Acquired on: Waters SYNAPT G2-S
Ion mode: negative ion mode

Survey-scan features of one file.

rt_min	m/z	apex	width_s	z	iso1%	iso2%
7.84	543.291	4.6e2	7	-	-	-
7.84	399.190	4.2e2	8	-	-	-
7.86	833.516	3.6e3	5	-	-	-
7.86	674.405	3.3e3	5	-	-	-
7.86	930.544	2.5e3	6	-	-	-
7.86	463.224	2.0e3	5	-	-	-
7.86	491.241	1.9e3	5	-	-	-
7.86	547.196	1.9e3	5	-	-	-
7.86	541.282	1.3e3	7	1	29	-
7.86	1046.487	1.2e3	3	-	-	-
7.86	551.265	1.2e3	10	1	33	-
7.86	389.217	9.4e2	4	-	-	-
7.86	393.228	8.1e2	29	-	-	-
7.86	955.546	7.7e2	9	-	-	-
7.86	509.257	6.6e2	8	-	-	-
7.86	471.273	6.6e2	7	-	-	-
7.86	305.178	5.1e2	12	-	-	-
7.87	312.125	2.2e3	6	-	-	-
7.87	513.288	2.0e3	7	-	-	-
7.87	403.247	1.4e3	7	-	-	-
7.87	461.216	5.6e2	8	-	-	-
7.87	248.080	4.9e2	20	-	-	-
7.90	503.299	1.5e3	6	-	-	-
7.90	621.296	8.7e2	7	-	-	-
7.90	299.142	8.1e2	9	-	-	-
7.90	449.252	4.8e2	10	-	-	-
7.90	267.120	3.9e2	11	-	-	-
7.92	327.218	2.4e3	6	-	-	-
7.92	675.271	2.2e3	7	-	-	-
7.92	567.292	1.8e3	7	-	-	-
7.92	511.271	1.2e3	7	-	-	-
7.92	635.280	9.8e2	4	-	-	-
7.92	417.189	4.1e2	7	-	-	-
7.92	383.207	4.1e2	15	-	-	-
7.94	613.298	3.1e3	7	1	47	-
7.94	112.986	2.6e3	26	-	-	-
7.94	482.292	1.8e3	5	-	-	-
7.94	349.201	1.7e3	8	-	-	-
7.94	316.947	1.1e3	15	-	-	-
7.94	180.973	8.8e2	17	-	-	-
7.94	242.943	8.4e2	17	-	-	-
7.94	566.249	7.8e2	47	-	-	-
7.94	221.154	7.0e2	7	-	-	-
7.94	384.934	6.3e2	17	-	-	-
7.94	359.186	6.0e2	6	-	-	-
7.94	267.079	5.7e2	6	-	-	-
7.94	251.049	5.7e2	5	-	-	-
7.94	614.267	4.9e2	19	-	-	-
7.95	248.960	1.9e3	15	-	-	-
7.95	351.181	1.7e3	6	-	-	-
7.95	395.207	1.7e3	5	-	-	-
7.95	553.277	1.2e3	8	-	-	-
7.95	223.133	1.1e3	29	-	-	-
7.95	547.326	9.9e2	4	-	-	-
7.95	660.246	5.9e2	10	-	-	-
7.95	359.280	5.4e2	9	-	-	-
7.95	153.092	4.8e2	18	-	-	-
7.95	452.921	4.2e2	14	-	-	-
7.95	931.510	3.9e2	7	-	-	-
7.97	555.293	3.0e3	5	-	-	-
7.97	538.318	1.1e3	6	-	-	-
7.97	227.129	4.8e2	7	-	-	-
7.99	811.533	3.9e3	3	1	70	-
7.99	463.223	3.1e3	5	-	-	-
7.99	901.501	3.0e3	3	-	-	-
7.99	677.211	2.9e3	5	-	-	-
7.99	400.215	2.5e3	4	-	-	-
7.99	589.301	2.4e3	8	1	36	-
7.99	535.221	2.1e3	5	1	29	-
7.99	465.220	1.4e3	3	-	-	-
7.99	745.200	1.4e3	5	-	-	-
7.99	603.207	1.3e3	5	-	-	-
7.99	611.283	9.9e2	6	1	52	-
7.99	860.530	7.5e2	36	-	-	-
7.99	490.240	6.3e2	5	-	-	-
7.99	911.557	5.9e2	20	-	-	-
7.99	809.465	5.7e2	9	-	-	-
7.99	247.133	5.4e2	6	-	-	-
7.99	419.202	4.9e2	4	-	-	-
7.99	311.222	4.5e2	18	-	-	-
7.99	378.917	4.1e2	14	-	-	-
7.99	881.513	3.8e2	12	-	-	-
8.00	545.181	1.2e3	4	-	-	-
8.00	489.213	3.9e2	8	-	-	-
8.02	567.292	2.1e3	4	1	47	-
8.02	371.156	1.3e3	115	1	26	-
8.02	361.164	1.1e3	7	-	-	-
8.02	185.119	1.0e3	3	-	-	-
8.02	425.304	8.1e2	6	-	-	-
8.02	747.499	6.9e2	25	-	-	-
8.02	253.144	6.0e2	11	-	-	-
8.02	249.151	5.5e2	18	-	-	-
8.02	146.961	5.4e2	19	-	-	-
8.02	233.117	3.8e2	5	-	-	-
8.04	291.160	3.3e3	5	-	-	-
8.04	611.240	3.3e3	5	-	-	-
8.04	329.233	2.7e3	5	1	16	-
8.04	469.294	1.8e3	5	-	-	-
8.04	351.217	1.1e3	18	-	-	-
8.04	492.277	9.3e2	5	-	-	-
8.04	831.655	8.1e2	22	-	-	-
8.04	814.549	5.9e2	4	-	-	-
8.04	565.262	5.0e2	12	-	-	-
8.04	745.336	4.6e2	18	-	-	-
8.04	447.235	4.2e2	8	-	-	-
8.04	211.133	4.1e2	9	-	-	-
8.06	421.259	2.8e3	4	-	-	-
8.06	353.232	2.3e3	5	-	-	-
8.06	609.299	2.2e3	9	1	45	-
8.06	337.118	1.9e3	12	-	-	-
8.06	677.288	1.0e3	8	-	-	-
8.06	524.303	1.0e3	7	-	-	-
8.06	540.329	9.4e2	26	-	-	-
8.06	291.198	7.1e2	23	-	-	-
8.06	704.238	6.3e2	20	-	-	-
8.06	529.274	5.7e2	8	-	-	-
8.06	421.168	4.0e2	19	-	-	-
8.08	487.341	3.1e3	9	-	-	-
8.08	463.305	2.8e3	5	-	-	-
8.08	583.288	2.1e3	5	1	43	-
8.08	461.253	2.0e3	6	-	-	-
8.08	531.291	7.9e2	6	-	-	-
8.08	623.280	6.8e2	11	-	-	-
8.08	435.203	6.0e2	19	-	-	-
8.10	592.263	1.6e3	24	-	-	-
8.10	535.362	1.5e3	7	-	-	-
8.10	564.256	1.3e3	19	-	-	-
8.10	637.296	1.2e3	5	-	-	-
8.10	556.294	9.8e2	6	-	-	-
8.10	307.193	5.4e2	29	-	-	-
8.10	154.947	4.5e2	27	-	-	-
8.12	297.106	1.5e3	9	-	-	-
8.12	333.206	1.4e3	6	-	-	-
8.12	298.111	7.1e2	8	-	-	-
8.12	687.275	5.6e2	19	-	-	-
8.12	192.584	5.4e2	21	-	-	-
8.12	570.271	5.3e2	19	-	-	-
8.12	898.575	4.7e2	11	-	-	-
8.12	206.898	4.4e2	19	-	-	-
8.12	543.294	3.7e2	11	-	-	-
8.14	605.404	3.7e3	4	-	-	-
8.14	319.154	3.6e3	4	-	-	-
8.14	828.570	1.9e3	18	-	-	-
8.14	163.034	1.1e3	8	-	-	-
8.14	447.310	8.9e2	4	-	-	-
8.14	715.328	4.6e2	13	-	-	-
8.14	901.537	3.9e2	12	-	-	-
8.14	728.553	3.8e2	11	-	-	-
8.15	265.142	3.8e3	4	-	-	-
8.15	527.259	1.9e3	5	-	-	-
8.15	953.533	1.9e3	25	-	-	-
8.15	509.257	1.2e3	5	-	-	-
8.15	503.329	1.1e3	4	-	-	-
8.15	586.297	7.6e2	5	-	-	-
8.15	509.286	7.0e2	4	-	-	-
8.15	351.075	6.0e2	8	-	-	-
8.15	295.136	5.7e2	6	-	-	-
8.15	797.649	4.2e2	9	-	-	-
8.17	545.181	3.8e3	4	1	42	-
8.17	403.248	3.6e3	4	1	26	-
8.17	902.508	2.9e3	4	-	-	-
8.17	677.212	2.7e3	4	-	-	-
8.17	535.221	2.2e3	5	-	-	-
8.17	501.250	1.5e3	4	-	-	-
8.17	603.209	1.4e3	4	-	-	-
8.17	377.232	1.1e3	12	-	-	-
8.17	553.334	4.7e2	10	-	-	-
8.19	463.297	2.9e3	3	-	-	-
8.19	863.437	2.3e3	4	-	-	-
8.19	263.131	1.5e3	16	-	-	-
8.19	364.181	7.5e2	8	-	-	-
8.20	531.284	1.2e3	3	-	-	-
8.20	571.322	7.9e2	5	-	-	-
8.20	497.292	7.1e2	5	-	-	-
8.20	769.554	5.3e2	17	-	-	-
8.20	455.279	3.8e2	6	-	-	-
8.22	611.239	3.6e3	8	-	-	-
8.22	329.151	2.0e3	8	-	-	-
8.22	277.142	1.9e3	5	-	-	-
8.22	679.228	1.3e3	8	-	-	-
8.22	377.197	1.1e3	15	-	-	-
8.22	593.268	1.0e3	7	-	-	-
8.22	675.272	6.0e2	5	-	-	-
8.22	955.544	5.7e2	16	-	-	-
8.22	335.222	5.5e2	12	-	-	-
8.22	747.213	5.4e2	7	-	-	-
8.22	845.673	5.1e2	12	-	-	-
8.22	851.559	4.8e2	12	-	-	-
8.22	926.506	4.6e2	19	-	-	-
8.22	491.334	4.0e2	8	-	-	-
8.24	553.277	2.4e3	6	-	-	-
8.24	313.156	1.0e3	13	-	-	-
8.24	466.304	5.1e2	11	-	-	-
8.24	447.238	4.6e2	9	-	-	-
8.24	311.222	4.4e2	11	-	-	-
8.24	261.149	4.0e2	7	-	-	-
8.27	485.326	1.6e3	8	-	-	-
8.27	379.248	9.3e2	7	-	-	-
8.28	465.237	3.9e3	5	1	23	-
8.28	615.266	2.9e3	5	1	34	-
8.28	930.542	1.8e3	6	-	-	-
8.28	507.203	1.4e3	6	-	-	-
8.28	908.554	1.0e3	6	-	-	-
8.28	399.185	9.4e2	32	-	-	-
8.28	715.509	7.1e2	19	-	-	-
8.28	750.544	6.8e2	13	-	-	-
8.30	389.269	3.4e3	8	1	33	-
8.30	567.291	1.3e3	6	-	-	-
8.30	537.240	1.2e3	8	-	-	-
8.30	317.175	1.2e3	15	-	-	-
8.30	901.532	1.2e3	8	-	-	-
8.30	465.320	1.1e3	5	-	-	-
8.30	491.236	1.1e3	7	-	-	-
8.30	457.255	1.1e3	21	-	-	-
8.30	641.193	7.9e2	8	-	-	-
8.30	519.293	7.3e2	6	-	-	-
8.30	615.182	6.9e2	7	-	-	-
8.30	492.236	6.3e2	19	-	-	-
8.30	283.136	5.1e2	7	-	-	-
8.30	618.214	4.5e2	10	-	-	-
8.30	168.989	4.3e2	9	-	-	-
8.32	402.231	2.8e3	4	-	-	-
8.32	312.132	7.0e2	50	-	-	-
8.32	509.287	5.6e2	9	-	-	-
8.32	782.494	5.3e2	9	-	-	-
8.32	793.549	4.3e2	10	-	-	-
8.34	857.668	9.2e2	5	-	-	-
8.34	715.571	8.9e2	15	-	-	-
8.34	594.278	8.9e2	19	-	-	-
8.34	924.495	7.3e2	18	-	-	-
8.35	667.258	2.0e3	4	-	-	-
8.35	555.325	1.8e3	7	-	-	-
8.35	528.107	7.4e2	11	-	-	-
8.35	747.491	6.6e2	11	-	-	-
8.35	625.198	6.3e2	4	-	-	-
8.35	872.535	5.5e2	16	-	-	-
8.35	423.287	5.0e2	10	-	-	-
8.35	316.633	3.8e2	11	-	-	-
8.37	603.213	2.3e3	5	-	-	-
8.37	507.324	1.5e3	3	-	-	-
8.37	537.232	1.2e3	5	-	-	-
8.37	873.560	1.2e3	8	-	-	-
8.37	516.270	9.6e2	14	-	-	-
8.37	469.256	5.0e2	4	-	-	-
8.39	527.259	4.0e3	6	1	30	-
8.39	315.254	3.1e3	3	-	-	-
8.39	531.202	3.0e3	4	-	-	-
8.39	491.210	1.2e3	4	-	-	-
8.39	193.085	9.6e2	6	-	-	-
8.39	556.267	8.4e2	10	-	-	-
8.39	898.488	6.0e2	28	-	-	-
8.39	912.562	5.9e2	32	-	-	-
8.39	249.150	4.2e2	7	-	-	-
8.40	595.246	1.6e3	6	-	-	-
8.40	455.241	1.4e3	7	-	-	-
8.40	599.189	8.7e2	6	-	-	-
8.40	185.577	5.0e2	17	-	-	-
8.40	301.216	4.4e2	7	-	-	-
8.40	968.542	4.0e2	7	-	-	-
8.42	307.158	4.2e3	6	-	-	-
8.42	449.326	1.1e3	10	-	-	-
8.42	445.185	8.5e2	10	-	-	-
8.42	543.289	6.9e2	8	-	-	-
8.42	570.270	4.9e2	10	-	-	-
8.42	488.308	4.6e2	5	-	-	-
8.42	100.934	4.0e2	9	-	-	-
8.45	515.300	3.8e3	4	-	-	-
8.45	199.090	1.5e3	54	-	-	-
8.45	206.898	9.1e2	23	-	-	-
8.45	704.239	8.0e2	5	-	-	-
8.45	785.369	5.8e2	23	-	-	-
8.45	130.966	5.7e2	20	-	-	-
8.45	855.415	5.3e2	9	-	-	-
8.47	295.157	4.1e3	5	-	-	-
8.47	317.175	1.5e3	14	-	-	-
8.47	545.269	5.0e2	16	-	-	-
8.48	567.292	4.1e3	4	1	41	-
8.48	263.168	1.6e3	19	-	-	-
8.48	307.194	1.4e3	14	-	-	-
8.48	149.061	1.2e3	12	-	-	-
8.48	635.278	9.7e2	7	-	-	-
8.48	347.186	8.8e2	22	-	-	-
8.48	870.545	6.6e2	19	-	-	-
8.50	508.267	1.2e3	4	-	-	-
8.50	636.252	1.2e3	44	1	41	-
8.50	295.137	1.2e3	4	-	-	-
8.50	274.885	9.7e2	27	-	-	-
8.50	641.196	5.7e2	8	-	-	-
8.50	999.522	4.7e2	12	-	-	-
8.50	812.533	4.0e2	7	-	-	-
8.52	513.287	2.0e3	6	1	40	-
8.52	532.267	1.3e3	5	-	-	-
8.52	925.492	7.4e2	15	-	-	-
8.52	689.555	6.0e2	19	-	-	-
8.52	505.311	4.9e2	20	-	-	-
8.52	614.268	4.7e2	15	-	-	-
8.54	852.571	2.3e3	13	-	-	-
8.54	405.064	1.8e3	5	-	-	-
8.54	335.222	1.0e3	5	-	-	-
8.54	596.316	1.0e3	6	-	-	-
8.54	815.381	7.7e2	14	-	-	-
8.54	901.528	7.4e2	9	-	-	-
8.54	872.537	6.0e2	7	-	-	-
8.54	291.162	5.9e2	6	-	-	-
8.54	192.584	5.7e2	14	-	-	-
8.54	447.310	5.6e2	15	-	-	-
8.55	653.333	2.6e3	4	1	47	-
8.55	387.253	1.9e3	5	-	-	-
8.55	640.193	1.1e3	32	-	-	-
8.55	663.276	8.0e2	13	-	-	-
8.55	547.284	6.3e2	20	-	-	-
8.55	193.082	5.7e2	21	-	-	-
8.55	846.671	5.6e2	7	-	-	-
8.57	305.176	3.8e3	4	-	-	-
8.57	688.276	1.2e3	4	-	-	-
8.57	455.278	1.2e3	3	-	-	-
8.57	729.343	1.1e3	81	-	-	-
8.57	540.272	9.7e2	17	-	-	-
8.57	118.927	6.5e2	29	-	-	-
8.57	576.203	5.6e2	17	-	-	-
8.57	692.617	5.0e2	16	-	-	-
8.59	339.183	3.2e3	5	-	-	-
8.59	607.284	2.6e3	5	-	-	-
8.59	480.303	1.1e3	14	-	-	-
8.59	309.153	7.7e2	22	-	-	-
8.59	529.269	7.2e2	9	-	-	-
8.59	315.118	6.7e2	6	-	-	-
8.59	329.247	5.8e2	8	-	-	-
8.60	501.320	2.5e3	5	-	-	-
8.60	927.517	8.3e2	14	-	-	-
8.60	816.562	5.5e2	14	-	-	-
8.60	948.509	4.6e2	13	-	-	-
8.63	313.237	2.9e3	6	-	-	-
8.63	365.140	1.8e3	8	-	-	-
8.63	311.222	1.7e3	5	-	-	-
8.63	183.012	9.8e2	12	-	-	-
8.63	381.226	9.0e2	11	-	-	-
8.63	437.070	6.7e2	7	-	-	-
8.63	783.356	4.5e2	9	-	-	-
8.63	880.591	3.8e2	5	-	-	-
8.65	333.207	2.1e3	5	-	-	-
8.65	360.220	2.0e3	6	-	-	-
8.65	527.259	1.9e3	8	-	-	-
8.65	511.278	1.9e3	4	-	-	-
8.65	555.326	1.8e3	5	1	40	-
8.65	841.392	1.1e3	9	-	-	-
8.65	772.579	1.0e3	66	-	-	-
8.65	407.153	9.7e2	49	-	-	-
8.65	1026.465	6.7e2	16	-	-	-
8.65	822.407	5.4e2	10	-	-	-
8.67	389.196	2.4e3	7	-	-	-
8.67	489.296	2.2e3	6	-	-	-
8.67	463.301	1.7e3	7	-	-	-
8.67	383.210	1.6e3	5	-	-	-
8.67	425.305	1.3e3	6	-	-	-
8.67	541.312	1.0e3	11	-	-	-
8.67	815.377	5.7e2	23	-	-	-
8.67	818.572	5.5e2	19	-	-	-
8.67	599.188	5.3e2	12	-	-	-
8.67	873.549	4.0e2	8	-	-	-
8.67	160.936	3.8e2	17	-	-	-
8.68	687.273	3.5e3	5	-	-	-
8.68	192.082	2.5e3	91	-	-	-
8.68	447.310	1.7e3	5	-	-	-
8.68	759.202	1.2e3	7	-	-	-
8.68	902.502	1.0e3	16	-	-	-
8.68	774.530	1.0e3	22	-	-	-
8.68	419.255	6.3e2	37	-	-	-
8.68	859.402	5.5e2	7	-	-	-
8.70	277.144	2.3e3	7	-	-	-
8.70	117.929	1.7e3	83	-	-	-
8.70	233.155	1.2e3	5	-	-	-
8.70	205.160	1.0e3	5	-	-	-
8.70	608.318	7.6e2	21	-	-	-
8.70	379.212	7.0e2	65	-	-	-
8.70	1021.516	5.0e2	28	-	-	-
8.70	943.497	4.9e2	14	-	-	-
8.70	637.259	4.4e2	13	-	-	-
8.72	481.256	3.1e3	6	1	29	-
8.72	553.276	1.9e3	5	-	-	-
8.72	251.130	1.8e3	7	-	-	-
8.72	99.926	1.8e3	86	-	-	-
8.72	567.292	1.7e3	7	-	-	-
8.72	351.217	1.5e3	6	-	-	-
8.72	423.287	8.2e2	9	-	-	-
8.72	878.592	8.1e2	7	1	73	-
8.72	794.552	7.2e2	8	-	-	-
8.72	256.846	7.1e2	31	-	-	-
8.72	601.323	6.8e2	8	-	-	-
8.72	862.576	5.2e2	6	-	-	-
8.72	963.502	4.9e2	12	-	-	-
8.74	469.256	2.1e3	8	-	-	-
8.74	711.334	1.6e3	26	-	-	-
8.74	439.245	1.3e3	5	-	-	-
8.74	846.671	6.9e2	9	-	-	-
8.74	838.593	5.7e2	7	-	-	-
8.74	628.233	5.0e2	13	-	-	-
8.75	832.659	1.6e3	45	-	-	-
8.75	851.560	1.3e3	27	-	-	-
8.75	810.524	1.2e3	26	-	-	-
